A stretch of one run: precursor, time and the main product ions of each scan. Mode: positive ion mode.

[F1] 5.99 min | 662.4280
over 70% | 662.422
10 to 30% | 182.025
up to 10% | 133.083 / 200.037 / 212.107 / 283.132 / 313.174 / 315.982 / 387.218 / 413.247 / 414.241 / 456.308 / 589.153 / 621.320

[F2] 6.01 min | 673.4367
over 70% | 346.706
30 to 70% | 174.132 / 309.128 / 332.196 / 428.124 / 442.932 / 477.041 / 509.307 / 650.826 / 660.077
10 to 30% | 196.129 / 267.120 / 345.694 / 671.313

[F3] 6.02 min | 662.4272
over 70% | 662.424
30 to 70% | 182.027
10 to 30% | 200.035
up to 10% | 136.024 / 182.055 / 275.115 / 340.204 / 346.707 / 368.188 / 605.102

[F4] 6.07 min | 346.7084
over 70% | 346.706
10 to 30% | 305.246
up to 10% | 134.093 / 151.115 / 217.130 / 229.114 / 248.172 / 263.138 / 290.174 / 303.677 / 317.675 / 344.231

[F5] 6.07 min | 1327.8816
over 70% | 674.423 / 676.438
30 to 70% | 675.426 / 677.439
up to 10% | 674.227 / 675.555 / 677.518 / 678.446

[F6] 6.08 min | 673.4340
over 70% | 345.707 / 347.205 / 427.269
30 to 70% | 232.072 / 250.177 / 343.180 / 346.205 / 346.707 / 566.697 / 581.497 / 583.677 / 670.431 / 671.113 / 671.920

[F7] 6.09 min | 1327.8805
over 70% | 674.423 / 676.438
30 to 70% | 675.429
10 to 30% | 677.442
up to 10% | 610.835 / 674.293 / 674.342 / 674.537 / 675.540 / 676.045 / 677.024 / 678.446 / 679.438 / 780.488

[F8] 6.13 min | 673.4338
over 70% | 346.704 / 670.425
30 to 70% | 209.079 / 232.130 / 346.206 / 347.205 / 384.067 / 427.281 / 496.948 / 511.780 / 527.767 / 563.142 / 673.432
10 to 30% | 345.687

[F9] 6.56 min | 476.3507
over 70% | 250.179 / 476.348
30 to 70% | 474.263
10 to 30% | 196.134 / 346.699 / 347.205 / 363.263
up to 10% | 137.093 / 222.182 / 251.182 / 282.177 / 364.270 / 412.694 / 432.667

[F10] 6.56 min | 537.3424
over 70% | 537.339
10 to 30% | 346.716
up to 10% | 186.085 / 234.204 / 322.182 / 348.192 / 482.892 / 498.484 / 507.486

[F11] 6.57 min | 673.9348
over 70% | 346.705
10 to 30% | 347.210 / 427.271 / 673.934
up to 10% | 223.976 / 224.098 / 347.713 / 348.205 / 348.702 / 364.264 / 367.220 / 417.342 / 670.406 / 671.421

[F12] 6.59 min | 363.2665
over 70% | 363.263
30 to 70% | 250.180 / 361.233
10 to 30% | 222.182
up to 10% | 95.084 / 175.123 / 216.082 / 232.175 / 251.180 / 347.249 / 352.197 / 361.286

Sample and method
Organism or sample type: Cyanobacteria
Acquired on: maXis
Preparation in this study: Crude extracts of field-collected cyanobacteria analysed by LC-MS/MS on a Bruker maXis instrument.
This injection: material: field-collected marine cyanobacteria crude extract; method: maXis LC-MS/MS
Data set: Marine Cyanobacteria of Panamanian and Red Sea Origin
